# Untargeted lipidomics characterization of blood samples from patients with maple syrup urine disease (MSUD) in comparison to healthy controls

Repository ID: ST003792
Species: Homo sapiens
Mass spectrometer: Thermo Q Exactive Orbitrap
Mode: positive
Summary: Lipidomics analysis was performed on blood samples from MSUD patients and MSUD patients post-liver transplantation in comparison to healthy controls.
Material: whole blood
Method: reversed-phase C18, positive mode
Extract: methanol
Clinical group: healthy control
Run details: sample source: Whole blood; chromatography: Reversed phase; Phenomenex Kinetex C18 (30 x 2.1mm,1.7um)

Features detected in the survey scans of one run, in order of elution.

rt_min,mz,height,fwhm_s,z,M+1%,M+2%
2.14,409.1838,1.8e5,8,1,19,-
2.14,838.5580,1.3e5,11,1,58,-
2.14,770.4970,9.1e4,9,1,50,-
2.14,277.1757,8.6e4,112,-,-,-
2.14,377.2689,6.1e4,9,-,-,-
2.14,496.2887,6.0e4,7,-,-,-
2.14,467.2373,6.0e4,5,-,-,-
2.14,815.5258,5.7e4,22,-,-,-
2.14,436.4001,5.0e4,7,-,-,-
2.14,245.1860,5.0e4,116,-,-,-
2.14,527.3716,4.3e4,5,-,-,-
2.14,152.1071,3.8e4,108,-,-,-
2.14,511.3973,3.5e4,7,-,-,-
2.14,808.5124,3.3e4,9,-,-,-
2.14,316.2121,2.6e4,91,-,-,-
2.14,265.1687,1.9e4,9,-,-,-
2.16,774.5279,2.5e5,9,1,47,-
2.16,628.1949,1.7e5,5,1,49,-
2.16,385.3468,1.2e5,4,-,-,-
2.16,310.3106,1.0e5,5,-,-,-
2.16,473.2653,5.9e4,34,1,32,-
2.16,872.5649,5.3e4,18,1,52,-
2.16,483.3450,3.2e4,8,-,-,-
2.16,797.5160,2.9e4,16,-,-,-
2.16,392.3736,2.8e4,7,-,-,-
2.16,445.2335,2.6e4,55,-,-,-
2.16,758.4976,2.1e4,11,-,-,-
2.18,462.4156,2.1e5,9,1,28,-
2.18,622.4448,1.5e5,5,-,-,-
2.18,860.5996,9.6e4,10,1,50,-
2.18,856.5700,8.4e4,20,1,55,-
2.18,467.3711,4.7e4,8,-,-,-
2.18,445.3892,4.6e4,7,-,-,-
2.18,532.4941,4.4e4,7,-,-,-
2.18,293.1959,2.6e4,86,-,-,-
2.21,816.5374,1.9e5,14,1,45,25
2.21,932.5267,1.5e5,5,-,-,-
2.21,804.5753,1.4e5,8,1,54,-
2.21,725.5676,1.1e5,5,-,-,-
2.21,799.5671,7.5e4,8,-,-,-
2.21,728.5877,7.2e4,5,-,-,-
2.21,850.5221,4.9e4,5,-,-,-
2.21,461.3610,2.6e4,7,-,-,-
2.23,772.5125,1.5e5,14,1,51,-
2.23,418.3894,1.3e5,8,1,28,-
2.23,449.3619,9.7e4,5,-,-,-
2.23,399.3470,7.5e4,6,-,-,-
2.23,770.5328,5.3e4,10,1,49,-
2.23,401.3620,5.0e4,8,-,-,-
2.23,844.5693,4.9e4,12,-,-,-
2.23,421.3288,3.0e4,7,-,-,-
2.25,858.5853,2.1e5,14,1,48,-
2.25,826.5228,2.0e5,5,-,-,-
2.25,798.5284,1.7e5,13,-,-,-
2.25,982.5416,1.3e5,5,-,-,-
2.25,423.3457,1.3e5,6,-,-,-
2.25,510.4523,1.1e5,4,-,-,-
2.25,384.3347,9.8e4,8,-,-,-
2.25,399.3259,8.4e4,6,-,-,-
2.25,852.5389,5.9e4,10,-,-,-
2.25,684.5647,5.7e4,5,-,-,-
2.25,374.3630,5.4e4,5,-,-,-
2.25,794.5000,4.7e4,13,-,-,-
2.25,181.1224,2.4e4,111,-,-,-
2.27,476.3738,2.7e5,6,1,32,-
2.27,580.4339,2.2e5,4,-,-,-
2.27,819.5170,2.1e5,4,-,-,-
2.27,454.2928,2.0e5,6,1,27,-
2.27,273.1672,1.7e5,83,-,-,-
2.27,843.6578,1.6e5,6,1,52,-
2.27,261.1486,1.2e5,5,-,-,-
2.27,190.0499,8.1e4,5,-,-,-
2.27,139.0390,7.6e4,5,-,-,-
2.27,357.3362,6.8e4,5,-,-,-
2.27,780.5173,6.0e4,18,-,-,-
2.27,342.3368,4.9e4,28,-,-,-
2.27,490.3891,4.9e4,5,-,-,-
2.27,746.5328,4.9e4,6,-,-,-
2.27,828.5734,4.8e4,14,-,-,-
2.27,331.2092,4.5e4,47,-,-,-
2.27,837.5460,4.2e4,8,-,-,-
2.27,824.5417,4.2e4,13,-,-,-
2.27,822.5243,3.8e4,8,-,-,-
2.27,253.1910,3.1e4,55,-,-,-
2.27,331.0023,2.7e4,29,-,-,-
2.27,368.2646,2.6e4,34,-,-,-
2.27,158.1734,2.5e4,23,-,-,-
2.27,315.1782,2.5e4,50,-,-,-
2.29,251.1279,2.6e5,8,-,-,-
2.29,800.5427,2.3e5,13,-,-,-
2.29,778.6188,1.8e5,4,-,-,-
2.29,756.5542,1.5e5,6,1,32,-
2.29,802.5560,1.1e5,9,-,-,-
2.29,596.5096,1.1e5,5,-,-,-
2.29,659.5125,9.5e4,6,-,-,-
2.29,147.0652,8.9e4,5,-,-,-
2.29,256.1843,7.6e4,57,-,-,-
2.29,241.1798,5.5e4,8,-,-,-
2.29,759.5360,5.3e4,19,-,-,-
2.29,826.5581,5.1e4,14,1,48,-
